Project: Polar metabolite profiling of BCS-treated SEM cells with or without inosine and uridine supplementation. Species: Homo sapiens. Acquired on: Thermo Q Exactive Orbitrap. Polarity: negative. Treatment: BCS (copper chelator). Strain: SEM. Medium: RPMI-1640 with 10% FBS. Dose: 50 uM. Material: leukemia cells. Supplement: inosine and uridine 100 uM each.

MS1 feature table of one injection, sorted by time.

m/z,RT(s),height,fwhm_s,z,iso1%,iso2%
199.955,988,2.3e4,15,-,-,-
309.985,988,2.0e4,21,-,-,-
158.977,989,1.1e5,19,-,-,-
401.960,990,4.2e5,18,1,17,11
273.942,990,2.3e4,13,-,-,-
314.007,990,2.2e4,13,-,-,-
126.032,990,2.1e4,6,-,-,-
126.906,990,2.1e4,28,-,-,-
135.946,991,3.9e4,100,-,-,-
392.864,991,3.7e4,83,-,-,-
426.974,991,3.0e4,15,-,-,-
217.977,991,2.7e4,74,-,-,-
224.057,991,2.0e4,11,-,-,-
328.925,993,1.4e5,149,-,-,-
132.869,993,1.3e5,74,-,-,-
283.962,993,4.4e4,26,-,-,-
139.011,993,2.3e4,13,-,-,-
143.036,993,2.3e4,85,-,-,-
170.981,993,2.2e4,13,-,-,-
111.030,993,2.1e4,66,-,-,-
288.909,994,3.4e4,51,-,-,-
123.058,994,2.6e4,56,-,-,-
194.953,994,2.4e4,12,-,-,-
297.917,994,2.3e4,26,-,-,-
233.031,994,2.2e4,19,-,-,-
154.063,994,2.1e4,11,-,-,-
129.021,995,1.2e6,30,-,-,-
399.021,995,4.3e4,19,-,-,-
170.834,995,3.8e4,55,-,-,-
407.902,995,3.4e4,89,-,-,-
196.980,995,3.1e4,26,-,-,-
124.005,995,2.9e4,33,-,-,-
215.014,995,2.3e4,21,-,-,-
261.061,995,2.3e4,32,-,-,-
330.922,995,2.1e4,19,-,-,-
222.916,995,2.0e4,13,-,-,-
80.965,996,6.8e5,16,-,-,-
157.015,996,6.4e4,48,-,-,-
121.001,996,2.6e4,41,-,-,-
363.997,996,2.0e4,10,-,-,-
286.912,998,7.1e4,41,-,-,-
194.941,998,6.5e4,109,-,-,-
442.962,998,4.7e4,27,-,-,-
332.897,998,2.6e4,68,-,-,-
137.045,998,2.6e4,21,-,-,-
258.008,998,2.3e4,32,-,-,-
269.212,998,2.2e4,17,-,-,-
175.034,999,5.2e4,28,-,-,-
310.902,999,3.9e4,66,-,-,-
157.052,999,3.7e4,23,-,-,-
98.956,999,3.1e4,40,-,-,-
187.062,999,3.0e4,66,-,-,-
339.057,999,2.8e4,7,-,-,-
206.031,999,2.5e4,124,-,-,-
83.025,999,2.4e4,19,-,-,-
90.028,999,2.3e4,73,-,-,-
420.855,999,2.1e4,6,-,-,-
136.864,1001,4.0e4,89,-,-,-
357.010,1001,3.1e4,19,-,-,-
414.845,1001,2.9e4,83,-,-,-
210.932,1002,6.7e4,39,-,-,-
77.970,1002,3.1e4,26,-,-,-
173.047,1002,2.2e4,23,-,-,-
199.098,1002,2.1e4,32,-,-,-
135.058,1002,2.0e4,43,-,-,-
134.867,1004,8.1e4,78,-,-,-
236.912,1004,5.1e4,138,-,-,-
123.021,1004,2.4e4,31,-,-,-
234.933,1004,2.3e4,31,-,-,-
129.021,1006,1.1e6,10,-,-,-
80.965,1006,7.3e5,10,-,-,-
208.935,1006,1.3e5,76,-,-,-
175.018,1006,4.5e4,23,-,-,-
222.983,1006,3.0e4,20,-,-,-
217.977,1006,2.2e4,42,-,-,-
112.989,1007,1.8e5,7,-,-,-
426.022,1007,2.5e4,11,-,-,-
336.869,1009,3.6e4,108,-,-,-
297.883,1010,3.2e4,44,-,-,-
234.922,1010,2.6e4,59,-,-,-
217.036,1010,2.5e4,23,-,-,-
312.902,1010,2.1e4,9,-,-,-
314.886,1011,7.7e4,127,-,-,-
235.954,1012,3.3e4,28,-,-,-
394.944,1013,3.6e4,11,-,-,-
173.047,1013,2.6e4,7,-,-,-
177.093,1013,2.5e4,28,-,-,-
254.016,1015,7.0e4,48,-,-,-
417.031,1015,3.1e4,16,-,-,-
101.036,1015,2.4e4,34,-,-,-
242.905,1015,2.3e4,16,-,-,-
228.000,1015,2.3e4,54,-,-,-
123.030,1015,2.1e4,45,-,-,-
228.994,1016,1.2e5,64,-,-,-
295.885,1016,3.3e4,44,-,-,-
216.052,1016,2.3e4,15,-,-,-
80.965,1017,7.1e5,15,-,-,-
313.931,1017,4.0e4,21,-,-,-
175.034,1017,3.9e4,22,-,-,-
436.828,1017,2.3e4,26,-,-,-
175.018,1018,3.3e4,16,-,-,-
260.929,1018,2.9e4,70,-,-,-
329.925,1018,2.5e4,16,-,-,-
158.945,1018,2.0e4,9,-,-,-
112.989,1021,1.9e5,5,-,-,-
395.000,1021,2.7e4,9,-,-,-
156.003,1021,2.1e4,13,-,-,-
122.969,1022,2.5e5,35,-,-,-
250.948,1022,1.1e5,163,-,-,-
153.993,1023,2.9e4,32,-,-,-
178.052,1023,2.0e4,42,-,-,-
94.984,1026,2.5e4,11,-,-,-
96.970,1027,3.2e5,20,-,-,-
175.034,1027,3.8e4,12,-,-,-
175.018,1027,3.5e4,27,-,-,-
223.029,1027,2.0e4,7,-,-,-
229.995,1028,2.1e4,37,-,-,-
99.009,1029,4.3e5,12,-,-,-
269.131,1029,2.0e4,7,-,-,-
123.030,1031,2.0e4,5,-,-,-
78.959,1032,2.2e4,23,-,-,-
154.089,1032,2.1e4,16,-,-,-
354.879,1033,4.8e4,70,-,-,-
394.986,1033,3.9e4,9,-,-,-
155.073,1033,2.1e4,15,-,-,-
127.016,1033,2.0e4,17,-,-,-
112.989,1034,1.7e5,9,-,-,-
157.015,1034,5.0e4,12,-,-,-
106.042,1035,3.7e4,11,-,-,-
95.025,1035,2.2e4,21,-,-,-
179.047,1035,2.1e4,15,-,-,-
456.939,1038,2.0e4,37,-,-,-
346.844,1040,2.1e4,13,-,-,-
100.986,1043,3.9e5,31,-,-,-
175.018,1043,2.4e4,6,-,-,-
122.969,1044,4.0e5,21,-,-,-
250.145,1044,2.0e4,9,-,-,-
100.986,1048,5.1e5,5,-,-,-
